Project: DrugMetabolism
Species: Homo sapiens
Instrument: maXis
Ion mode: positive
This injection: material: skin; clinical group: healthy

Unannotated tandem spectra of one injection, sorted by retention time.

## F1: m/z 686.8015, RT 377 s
{154.988, 8},{157.100, 7},{175.135, 14},{224.060, 10},{227.134, 8},{342.213, 7},{349.756, 8},{371.244, 8},{374.142, 7},{402.940, 8},{409.278, 9},{467.312, 22},{524.336, 8},{571.524, 9},{653.449, 9},{670.968, 7},{683.399, 7},{683.534, 20},{684.449, 7},{684.548, 9},{684.651, 17},{686.796, 100}

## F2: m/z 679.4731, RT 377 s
{81.026, 19},{117.091, 10},{215.147, 19},{247.833, 16},{267.175, 15},{282.286, 11},{285.846, 11},{337.104, 47},{338.106, 15},{351.219, 17},{365.134, 100},{366.141, 30},{409.782, 11},{438.285, 17},{458.303, 11},{467.320, 12},{496.329, 11},{505.351, 10},{525.873, 18},{554.877, 10},{677.121, 11},{677.460, 17}

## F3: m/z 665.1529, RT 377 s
{87.040, 23},{99.075, 23},{101.092, 12},{108.085, 37},{115.073, 21},{117.086, 89},{137.106, 61},{157.124, 12},{175.129, 69},{176.137, 21},{231.163, 20},{233.173, 36},{264.264, 23},{311.292, 16},{327.157, 11},{390.247, 11},{495.274, 12},{551.327, 27},{607.401, 15},{608.408, 11},{663.458, 100},{663.523, 83}

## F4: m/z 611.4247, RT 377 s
{127.070, 10},{189.168, 9},{205.190, 13},{207.215, 9},{267.118, 7},{271.992, 11},{299.260, 7},{310.317, 9},{324.258, 7},{357.249, 8},{366.143, 11},{371.235, 8},{379.284, 9},{425.379, 18},{439.345, 13},{444.351, 8},{456.380, 8},{541.383, 10},{608.902, 8},{608.943, 8},{609.514, 8},{611.419, 100}

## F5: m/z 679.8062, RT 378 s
{117.090, 11},{157.103, 11},{175.134, 13},{186.126, 13},{215.144, 18},{233.176, 10},{247.830, 12},{267.176, 23},{302.205, 12},{313.199, 11},{337.103, 51},{338.118, 9},{365.062, 8},{365.137, 100},{366.138, 31},{389.252, 11},{438.287, 17},{438.789, 17},{496.326, 9},{525.351, 8},{677.403, 10},{677.482, 13}

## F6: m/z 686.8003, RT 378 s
{81.065, 4},{108.082, 9},{117.089, 10},{157.121, 4},{175.109, 4},{175.137, 6},{176.093, 5},{193.771, 5},{233.176, 14},{246.229, 5},{247.823, 4},{341.144, 4},{343.187, 5},{366.094, 4},{448.303, 5},{467.307, 5},{655.498, 4},{668.613, 5},{684.395, 4},{684.498, 5},{684.577, 5},{686.799, 100}

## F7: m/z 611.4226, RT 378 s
{101.056, 8},{108.082, 8},{137.058, 8},{137.105, 8},{159.125, 9},{193.050, 11},{193.083, 8},{217.097, 8},{265.144, 10},{337.106, 13},{423.375, 8},{424.358, 8},{455.017, 10},{490.879, 9},{522.946, 8},{571.408, 9},{585.296, 10},{596.605, 10},{597.457, 9},{609.392, 9},{609.460, 21},{611.425, 100}

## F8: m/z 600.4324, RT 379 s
{135.032, 11},{153.085, 10},{173.150, 12},{185.135, 10},{197.013, 10},{213.004, 15},{229.994, 10},{243.183, 10},{273.157, 10},{273.188, 10},{345.193, 11},{388.011, 10},{395.367, 17},{434.319, 9},{497.366, 10},{507.414, 55},{508.420, 16},{576.887, 11},{597.358, 12},{597.461, 100},{598.431, 14},{598.471, 21}

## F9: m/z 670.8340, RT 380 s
{81.025, 53},{99.076, 36},{108.084, 100},{117.088, 86},{137.104, 38},{157.100, 51},{157.120, 39},{175.133, 75},{185.112, 45},{186.127, 65},{195.146, 38},{195.803, 50},{215.151, 50},{233.172, 46},{291.215, 32},{339.230, 88},{447.292, 47},{507.415, 65},{508.410, 32},{563.385, 43},{667.794, 37},{668.119, 32}

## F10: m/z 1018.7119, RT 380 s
{99.076, 4},{117.088, 3},{157.098, 4},{157.122, 3},{186.123, 4},{197.113, 2},{235.165, 5},{237.093, 3},{406.201, 3},{447.301, 6},{454.164, 3},{498.299, 3},{503.350, 3},{563.384, 3},{592.380, 4},{664.420, 3},{679.469, 9},{746.159, 5},{827.621, 3},{1016.646, 3},{1016.733, 4},{1018.713, 100}

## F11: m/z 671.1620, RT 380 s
{99.077, 26},{101.094, 14},{108.082, 42},{115.071, 12},{117.086, 48},{137.105, 16},{166.126, 25},{175.135, 18},{186.123, 13},{215.152, 22},{233.178, 26},{291.216, 11},{302.207, 14},{389.258, 14},{427.293, 16},{447.296, 22},{487.329, 11},{507.416, 20},{563.372, 10},{668.505, 15},{669.458, 13},{669.524, 100}

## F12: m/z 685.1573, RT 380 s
{117.091, 81},{166.125, 45},{186.117, 66},{189.119, 41},{195.148, 41},{231.800, 41},{247.830, 47},{251.825, 44},{253.199, 47},{267.179, 58},{286.853, 49},{337.098, 48},{338.110, 66},{429.084, 55},{435.765, 42},{438.294, 93},{516.330, 64},{619.663, 42},{621.843, 44},{665.492, 45},{682.584, 100},{683.531, 49}

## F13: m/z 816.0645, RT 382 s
{81.033, 5},{175.131, 12},{177.151, 5},{265.135, 5},{304.220, 5},{355.071, 8},{371.100, 8},{377.121, 5},{429.084, 12},{524.860, 4},{592.050, 5},{711.882, 5},{749.527, 5},{771.674, 5},{812.291, 5},{812.594, 6},{813.077, 7},{813.676, 4},{814.045, 7},{814.521, 10},{814.558, 16},{816.059, 100}

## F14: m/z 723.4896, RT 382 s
{108.083, 3},{117.087, 7},{157.123, 2},{175.129, 9},{291.213, 3},{439.202, 8},{440.211, 3},{495.266, 30},{496.271, 9},{551.327, 39},{552.329, 8},{607.390, 45},{608.393, 10},{609.400, 5},{663.453, 100},{663.533, 4},{664.462, 50},{665.464, 18},{685.432, 35},{686.433, 9},{687.432, 4},{721.466, 3}

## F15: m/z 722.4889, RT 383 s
{233.173, 2},{383.138, 2},{439.197, 4},{495.269, 9},{496.273, 7},{551.330, 29},{552.333, 11},{553.331, 3},{607.393, 38},{608.398, 21},{609.396, 2},{663.454, 100},{664.455, 43},{665.460, 8},{685.434, 19},{686.436, 6}

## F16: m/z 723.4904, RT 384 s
{117.087, 3},{383.143, 5},{439.204, 7},{495.265, 22},{496.269, 8},{551.328, 24},{552.330, 9},{553.337, 2},{607.390, 36},{608.393, 17},{609.398, 4},{663.453, 100},{664.458, 42},{665.459, 11},{685.437, 26},{686.440, 10}

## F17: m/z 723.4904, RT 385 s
{327.075, 2},{383.139, 5},{439.204, 7},{440.209, 2},{495.267, 20},{496.269, 6},{551.329, 30},{552.333, 11},{553.334, 2},{607.392, 44},{608.395, 16},{609.398, 3},{663.454, 100},{664.455, 38},{665.459, 11},{685.435, 30},{686.439, 10}

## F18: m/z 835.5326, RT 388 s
{117.087, 8},{157.100, 6},{173.077, 100},{174.078, 24},{206.130, 6},{217.103, 10},{273.182, 12},{287.205, 6},{331.724, 5},{389.246, 8},{405.982, 5},{441.297, 8},{447.322, 8},{506.357, 5},{554.391, 8},{600.392, 6},{648.429, 7},{687.449, 5},{784.218, 7},{817.514, 5},{831.453, 7},{833.644, 6}

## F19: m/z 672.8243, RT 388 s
{81.025, 15},{87.040, 15},{99.075, 35},{108.082, 45},{117.087, 77},{137.104, 22},{166.129, 47},{175.133, 65},{186.124, 32},{195.803, 14},{204.153, 14},{215.148, 43},{233.175, 59},{264.178, 15},{273.203, 17},{291.218, 22},{302.208, 17},{447.284, 26},{505.335, 15},{621.419, 15},{669.524, 85},{670.525, 100}

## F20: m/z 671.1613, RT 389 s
{81.026, 15},{87.040, 12},{99.075, 13},{108.079, 15},{115.068, 13},{117.088, 22},{137.105, 24},{166.123, 15},{175.131, 39},{195.154, 19},{195.801, 12},{206.137, 12},{215.152, 23},{233.180, 16},{253.846, 12},{339.228, 16},{349.260, 11},{389.256, 15},{447.298, 13},{621.416, 15},{668.629, 13},{669.522, 100}

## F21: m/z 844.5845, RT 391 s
{167.136, 10},{186.131, 7},{244.164, 7},{255.039, 7},{337.106, 20},{341.152, 7},{342.222, 8},{343.246, 7},{375.280, 9},{412.294, 9},{497.331, 8},{531.293, 7},{679.463, 12},{683.631, 15},{762.257, 7},{831.602, 7},{841.580, 8},{841.612, 10},{841.908, 9},{842.106, 14},{842.596, 13},{844.581, 100}

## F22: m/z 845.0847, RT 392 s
{137.055, 6},{157.148, 6},{159.136, 6},{180.113, 6},{186.125, 8},{223.063, 6},{233.170, 11},{259.848, 7},{313.200, 6},{340.235, 7},{409.182, 6},{429.082, 6},{556.315, 7},{563.902, 7},{583.405, 7},{683.635, 13},{833.718, 8},{842.104, 19},{842.598, 12},{843.410, 7},{843.565, 28},{845.086, 100}

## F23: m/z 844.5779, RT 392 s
{85.022, 3},{97.029, 3},{108.081, 4},{117.066, 3},{175.134, 4},{182.135, 4},{230.978, 3},{233.177, 4},{251.042, 3},{273.190, 5},{318.956, 3},{360.255, 3},{476.838, 3},{505.343, 3},{529.341, 3},{679.561, 3},{777.518, 3},{809.843, 3},{841.132, 4},{841.555, 3},{842.596, 5},{844.580, 100}

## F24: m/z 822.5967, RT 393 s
{99.078, 19},{101.093, 29},{108.084, 38},{116.075, 30},{117.088, 37},{137.106, 39},{158.124, 17},{166.126, 30},{167.119, 11},{175.132, 84},{204.150, 40},{215.146, 11},{215.174, 15},{229.138, 13},{233.175, 100},{262.186, 17},{291.214, 68},{320.241, 19},{483.336, 22},{583.411, 11},{655.487, 16},{821.006, 15}

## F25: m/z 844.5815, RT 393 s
{117.088, 4},{186.109, 4},{215.138, 4},{217.093, 3},{233.176, 9},{236.191, 4},{309.230, 3},{349.240, 4},{389.273, 7},{505.324, 3},{563.385, 3},{675.450, 4},{682.627, 3},{683.646, 4},{841.116, 4},{841.597, 5},{841.664, 3},{842.096, 4},{842.280, 8},{842.625, 6},{843.057, 5},{844.579, 100}

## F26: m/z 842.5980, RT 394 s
{97.061, 16},{115.072, 20},{117.088, 45},{173.129, 22},{175.131, 29},{221.154, 15},{233.175, 29},{244.159, 18},{273.182, 28},{295.010, 15},{326.859, 16},{337.102, 21},{377.178, 16},{381.162, 22},{389.259, 16},{487.328, 23},{621.437, 17},{822.060, 16},{831.116, 21},{839.600, 27},{839.736, 24},{842.607, 100}

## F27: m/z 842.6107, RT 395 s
{101.093, 32},{117.083, 62},{157.084, 41},{166.131, 42},{175.131, 64},{186.112, 53},{233.173, 44},{267.024, 40},{273.185, 67},{337.240, 35},{351.263, 35},{360.245, 35},{400.225, 44},{564.380, 33},{673.141, 44},{679.279, 42},{682.624, 58},{839.606, 51},{839.660, 55},{840.675, 100},{840.906, 33},{842.607, 90}

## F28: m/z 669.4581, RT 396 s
{101.095, 41},{108.081, 21},{137.104, 24},{166.121, 14},{175.133, 49},{176.138, 17},{186.123, 14},{195.804, 22},{233.179, 21},{277.878, 14},{293.195, 12},{389.265, 15},{447.294, 12},{507.419, 13},{564.364, 14},{644.569, 14},{665.532, 13},{666.480, 12},{667.501, 30},{667.547, 38},{667.593, 14},{669.467, 100}

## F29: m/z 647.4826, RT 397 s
{115.070, 7},{115.111, 7},{117.085, 10},{123.049, 8},{193.105, 9},{203.181, 6},{207.099, 7},{260.987, 6},{291.215, 11},{334.207, 6},{337.105, 100},{338.111, 13},{373.295, 6},{374.192, 6},{413.361, 6},{508.512, 6},{575.523, 6},{590.420, 6},{593.424, 6},{631.602, 8},{634.544, 9},{645.473, 10}

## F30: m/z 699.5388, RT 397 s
{175.128, 6},{181.066, 7},{186.117, 11},{247.159, 6},{247.827, 7},{293.242, 7},{306.209, 8},{325.238, 9},{333.202, 11},{337.101, 10},{343.898, 9},{351.182, 7},{370.232, 7},{399.245, 7},{408.264, 14},{411.355, 9},{439.292, 8},{611.907, 11},{696.542, 14},{697.541, 7},{697.649, 7},{699.537, 100}

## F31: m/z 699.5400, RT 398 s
{97.062, 10},{99.077, 16},{108.084, 8},{137.060, 9},{232.129, 7},{267.182, 18},{269.078, 8},{273.191, 10},{309.212, 8},{335.916, 8},{337.100, 9},{338.111, 12},{363.194, 8},{467.310, 9},{496.328, 9},{559.354, 8},{619.394, 10},{696.124, 10},{696.460, 15},{696.545, 20},{697.531, 11},{699.539, 100}

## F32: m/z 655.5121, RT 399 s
{146.109, 11},{157.122, 10},{173.126, 12},{213.001, 8},{225.060, 8},{235.167, 10},{252.026, 7},{280.251, 10},{288.179, 7},{309.136, 8},{323.259, 13},{333.216, 8},{337.107, 34},{338.100, 16},{339.116, 7},{357.284, 7},{491.342, 9},{634.523, 7},{652.517, 17},{653.277, 8},{653.498, 7},{655.512, 100}

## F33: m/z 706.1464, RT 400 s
{108.082, 12},{115.074, 8},{193.033, 9},{196.132, 10},{197.161, 10},{199.165, 11},{291.231, 8},{319.740, 10},{331.234, 9},{333.191, 9},{353.199, 10},{365.136, 80},{366.139, 21},{438.292, 20},{447.297, 9},{607.355, 9},{623.424, 9},{662.021, 8},{668.687, 8},{691.600, 8},{703.498, 9},{706.146, 100}

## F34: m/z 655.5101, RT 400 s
{117.091, 8},{133.076, 5},{214.148, 4},{299.145, 4},{311.144, 5},{337.099, 28},{338.108, 39},{365.746, 4},{426.242, 5},{429.295, 5},{464.407, 4},{507.204, 4},{513.385, 5},{563.266, 4},{581.253, 4},{595.507, 5},{652.519, 6},{653.299, 4},{653.353, 5},{653.406, 4},{653.529, 5},{655.511, 100}

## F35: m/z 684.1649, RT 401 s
{108.083, 15},{115.075, 37},{117.086, 87},{157.120, 24},{166.124, 31},{175.133, 100},{176.137, 18},{231.159, 17},{233.173, 17},{291.217, 20},{307.269, 37},{308.262, 20},{339.112, 17},{365.129, 21},{535.343, 15},{601.473, 16},{644.591, 22},{656.436, 16},{680.109, 16},{680.557, 24},{681.558, 16},{682.573, 39}

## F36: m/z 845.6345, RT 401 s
{140.076, 10},{175.130, 19},{206.203, 8},{227.201, 7},{302.203, 7},{314.118, 9},{325.195, 7},{371.096, 10},{407.298, 9},{445.116, 9},{487.217, 10},{491.300, 7},{498.310, 7},{572.395, 7},{678.369, 8},{679.220, 8},{687.469, 7},{817.196, 8},{841.663, 7},{842.677, 8},{843.727, 10},{845.631, 100}

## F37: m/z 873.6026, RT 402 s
{77.057, 6},{115.067, 6},{117.088, 6},{159.140, 5},{177.120, 8},{181.196, 6},{274.036, 8},{277.226, 5},{284.879, 7},{466.303, 8},{525.363, 5},{563.373, 8},{621.396, 6},{641.920, 7},{665.242, 6},{707.465, 6},{726.991, 7},{737.498, 6},{822.916, 6},{834.529, 7},{869.681, 7},{873.594, 100}

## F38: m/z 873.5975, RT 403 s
{93.067, 4},{99.040, 6},{134.099, 6},{139.098, 5},{152.123, 4},{179.077, 4},{186.117, 7},{215.146, 4},{217.113, 4},{227.102, 4},{233.174, 4},{244.165, 6},{323.247, 4},{337.104, 5},{351.189, 4},{468.258, 5},{481.157, 5},{593.343, 4},{604.845, 6},{871.135, 10},{871.629, 17},{873.598, 100}

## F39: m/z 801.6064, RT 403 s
{99.074, 12},{108.082, 11},{115.070, 4},{117.087, 14},{137.106, 4},{147.116, 4},{233.171, 11},{281.067, 6},{291.220, 7},{297.088, 5},{337.112, 5},{399.193, 5},{481.384, 4},{483.348, 5},{495.207, 5},{502.790, 5},{511.881, 4},{671.006, 5},{722.296, 4},{797.657, 5},{798.537, 5},{801.604, 100}

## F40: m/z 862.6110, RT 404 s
{117.087, 39},{137.104, 16},{175.133, 31},{185.113, 12},{186.124, 49},{215.143, 100},{233.175, 18},{244.166, 32},{273.187, 15},{302.205, 41},{331.231, 33},{360.248, 23},{389.274, 14},{447.293, 17},{592.898, 13},{679.461, 14},{719.479, 12},{795.533, 15},{853.575, 33},{858.571, 18},{859.071, 14},{860.298, 12}

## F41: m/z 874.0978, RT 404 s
{165.101, 4},{182.025, 4},{186.121, 13},{193.159, 6},{311.878, 4},{337.125, 5},{381.212, 4},{415.223, 4},{438.264, 6},{458.218, 5},{505.351, 8},{506.154, 4},{512.288, 8},{563.461, 4},{706.150, 4},{795.552, 6},{853.584, 7},{870.673, 4},{871.622, 9},{872.135, 5},{872.593, 24},{874.103, 100}

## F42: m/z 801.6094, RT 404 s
{95.047, 3},{99.077, 6},{117.088, 7},{139.087, 4},{157.114, 5},{175.134, 12},{186.133, 3},{291.721, 4},{296.711, 4},{297.237, 4},{309.160, 4},{344.092, 5},{357.881, 5},{358.165, 4},{368.290, 4},{400.918, 4},{703.025, 4},{751.322, 4},{797.636, 4},{797.673, 5},{797.789, 3},{801.602, 100}

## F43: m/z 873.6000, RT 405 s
{117.084, 4},{163.147, 3},{217.108, 3},{357.079, 3},{433.086, 3},{438.341, 3},{495.329, 3},{505.332, 3},{554.368, 3},{562.036, 3},{574.395, 3},{599.121, 3},{612.920, 3},{613.430, 3},{621.404, 3},{655.337, 3},{707.523, 3},{869.653, 3},{870.166, 5},{871.150, 6},{871.683, 4},{873.596, 100}

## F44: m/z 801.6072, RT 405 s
{117.089, 14},{159.143, 5},{175.136, 10},{221.114, 6},{241.063, 6},{256.100, 5},{271.037, 5},{293.115, 5},{349.213, 5},{350.264, 5},{443.187, 5},{449.261, 5},{466.200, 7},{499.076, 5},{522.804, 5},{633.559, 6},{714.402, 7},{797.583, 6},{798.579, 5},{798.652, 7},{799.589, 10},{801.603, 100}

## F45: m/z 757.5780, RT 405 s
{101.056, 3},{204.149, 3},{217.102, 3},{267.172, 3},{365.144, 4},{375.228, 3},{409.267, 3},{438.292, 4},{441.183, 4},{447.295, 3},{449.362, 3},{529.180, 3},{706.159, 4},{738.321, 3},{753.624, 5},{754.510, 3},{754.582, 3},{754.621, 4},{754.824, 3},{755.496, 7},{755.599, 12},{757.579, 100}

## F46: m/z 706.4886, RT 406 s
{117.086, 10},{137.102, 8},{157.113, 6},{166.122, 6},{175.131, 7},{223.083, 6},{227.199, 7},{233.177, 8},{244.168, 6},{247.824, 7},{283.263, 15},{306.218, 7},{319.326, 8},{365.135, 32},{400.251, 6},{438.294, 11},{496.306, 7},{505.336, 6},{619.667, 7},{649.392, 6},{704.682, 8},{706.485, 100}

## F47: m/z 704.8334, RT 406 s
{81.067, 14},{117.088, 24},{175.096, 13},{232.111, 14},{233.184, 17},{244.807, 14},{265.142, 14},{283.264, 20},{284.257, 13},{290.161, 18},{292.860, 14},{305.873, 21},{306.205, 15},{313.188, 14},{349.278, 17},{365.133, 100},{365.170, 15},{366.141, 17},{380.247, 16},{438.321, 29},{513.362, 21},{637.746, 15}

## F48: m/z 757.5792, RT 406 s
{115.072, 4},{175.131, 4},{181.163, 4},{227.199, 6},{228.224, 5},{301.215, 6},{311.877, 4},{337.077, 5},{365.129, 5},{438.286, 8},{679.777, 4},{706.144, 5},{715.068, 4},{753.592, 6},{753.629, 4},{754.182, 6},{754.518, 4},{755.451, 7},{755.529, 5},{755.592, 5},{755.886, 5},{757.582, 100}

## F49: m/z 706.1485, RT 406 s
{99.075, 10},{117.087, 18},{166.125, 17},{175.131, 14},{186.131, 7},{196.155, 7},{261.191, 7},{283.261, 22},{291.172, 7},{344.908, 8},{349.262, 10},{365.134, 22},{365.157, 21},{366.141, 13},{367.257, 7},{386.222, 7},{420.238, 7},{468.319, 8},{525.335, 7},{702.488, 10},{704.502, 20},{706.149, 100}

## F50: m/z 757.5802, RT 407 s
{137.105, 3},{186.115, 3},{233.175, 4},{250.023, 3},{267.171, 4},{286.250, 4},{298.147, 4},{302.221, 3},{323.256, 5},{365.136, 3},{380.247, 3},{417.030, 3},{496.335, 6},{554.371, 4},{608.096, 5},{710.974, 3},{737.558, 4},{753.629, 6},{754.482, 4},{754.617, 6},{755.578, 3},{757.580, 100}

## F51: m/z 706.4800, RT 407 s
{89.063, 11},{115.078, 10},{117.087, 13},{186.129, 9},{187.134, 12},{195.148, 9},{227.201, 17},{227.817, 10},{228.112, 9},{283.259, 8},{294.156, 9},{305.872, 20},{365.134, 72},{366.131, 10},{437.286, 15},{463.333, 11},{554.385, 10},{563.387, 9},{604.897, 11},{695.746, 10},{704.495, 17},{706.490, 100}

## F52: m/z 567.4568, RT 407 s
{108.080, 6},{117.089, 7},{139.075, 5},{153.090, 8},{166.128, 16},{209.076, 8},{209.119, 5},{222.145, 5},{282.279, 9},{285.036, 5},{299.299, 11},{310.315, 15},{327.336, 10},{380.999, 5},{421.236, 5},{460.144, 6},{528.406, 5},{564.602, 10},{565.424, 8},{565.512, 6},{565.562, 23},{567.459, 100}

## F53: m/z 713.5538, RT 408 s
{99.077, 5},{101.090, 6},{108.089, 5},{117.086, 18},{152.099, 6},{166.127, 5},{214.138, 5},{281.131, 4},{307.263, 5},{312.299, 5},{358.917, 5},{379.313, 5},{399.258, 4},{447.324, 4},{710.459, 7},{710.567, 5},{710.613, 6},{711.126, 6},{711.415, 7},{711.535, 5},{711.634, 4},{713.553, 100}

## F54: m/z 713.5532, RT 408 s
{116.080, 3},{117.087, 4},{137.103, 7},{180.000, 3},{196.132, 3},{215.137, 5},{259.851, 4},{271.198, 3},{293.211, 4},{355.067, 3},{389.256, 4},{416.196, 3},{429.050, 3},{621.414, 6},{709.597, 4},{710.599, 4},{710.831, 3},{711.142, 5},{711.396, 3},{711.478, 6},{711.590, 5},{713.555, 100}

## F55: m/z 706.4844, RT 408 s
{99.078, 8},{108.084, 9},{117.086, 49},{137.114, 10},{166.135, 7},{175.132, 11},{186.127, 12},{204.143, 7},{215.159, 13},{227.201, 18},{283.262, 16},{365.137, 41},{387.088, 10},{425.308, 10},{456.246, 7},{457.794, 9},{467.306, 19},{524.844, 11},{563.375, 12},{648.191, 8},{703.504, 11},{706.485, 100}

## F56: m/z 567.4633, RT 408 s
{108.084, 7},{117.087, 8},{137.104, 9},{175.133, 16},{187.015, 6},{221.141, 7},{294.172, 6},{299.310, 14},{307.197, 8},{310.312, 23},{327.334, 17},{381.097, 8},{429.424, 6},{496.267, 6},{509.404, 6},{564.590, 8},{565.257, 7},{565.293, 7},{565.451, 9},{565.573, 26},{565.617, 10},{567.458, 100}

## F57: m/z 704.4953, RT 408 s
{117.090, 43},{137.106, 29},{195.149, 52},{227.205, 34},{233.172, 83},{247.023, 27},{273.195, 37},{283.263, 96},{300.156, 38},{306.204, 37},{333.897, 30},{365.133, 100},{377.323, 32},{383.929, 35},{399.178, 27},{483.346, 27},{528.027, 38},{536.369, 29},{541.396, 46},{545.366, 39},{701.545, 40},{704.498, 35}

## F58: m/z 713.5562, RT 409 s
{99.076, 3},{108.085, 2},{117.089, 6},{157.100, 3},{166.121, 2},{175.131, 4},{177.116, 2},{185.111, 2},{189.113, 2},{196.143, 2},{279.209, 4},{330.237, 2},{339.186, 3},{395.152, 2},{454.168, 2},{679.460, 2},{710.140, 2},{710.365, 4},{710.816, 2},{711.473, 4},{711.567, 5},{713.550, 100}

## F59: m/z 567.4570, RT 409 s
{137.079, 4},{137.104, 5},{161.963, 5},{166.113, 5},{211.094, 6},{217.113, 4},{237.112, 5},{280.268, 5},{281.289, 7},{282.280, 14},{291.209, 6},{310.305, 5},{311.338, 5},{327.339, 10},{337.100, 5},{407.288, 4},{421.197, 4},{422.289, 5},{523.558, 5},{565.481, 10},{565.552, 12},{567.461, 100}

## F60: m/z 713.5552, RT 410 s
{87.038, 4},{117.086, 8},{118.094, 3},{133.080, 3},{137.104, 4},{186.126, 3},{227.201, 3},{233.169, 4},{273.188, 3},{349.261, 3},{427.816, 3},{447.309, 4},{461.329, 3},{505.346, 8},{621.412, 3},{710.460, 4},{711.166, 5},{711.346, 3},{711.392, 3},{711.564, 5},{711.605, 4},{713.554, 100}

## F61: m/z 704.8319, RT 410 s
{108.084, 32},{115.112, 20},{117.087, 68},{175.131, 30},{195.153, 30},{227.204, 100},{271.209, 21},{283.267, 44},{290.159, 22},{349.267, 26},{365.133, 90},{386.224, 21},{402.936, 20},{407.307, 28},{425.304, 25},{438.292, 20},{462.290, 21},{589.919, 21},{657.477, 23},{701.501, 30},{701.594, 22},{702.517, 40}

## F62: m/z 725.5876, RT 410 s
{141.092, 6},{175.134, 6},{195.144, 6},{231.177, 6},{262.198, 6},{359.037, 6},{496.275, 8},{551.326, 27},{552.336, 14},{563.216, 6},{607.393, 28},{608.405, 18},{609.394, 8},{663.456, 49},{664.454, 41},{665.450, 10},{685.448, 15},{698.438, 6},{702.133, 6},{722.554, 7},{723.596, 11},{725.591, 100}

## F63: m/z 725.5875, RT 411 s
{101.091, 6},{108.077, 7},{175.131, 8},{185.114, 6},{261.138, 6},{323.207, 5},{394.105, 6},{399.268, 6},{495.270, 23},{496.537, 6},{551.331, 31},{575.310, 6},{607.393, 30},{608.412, 8},{663.458, 60},{664.460, 27},{665.462, 7},{665.553, 6},{685.432, 25},{686.443, 10},{723.580, 12},{725.587, 100}
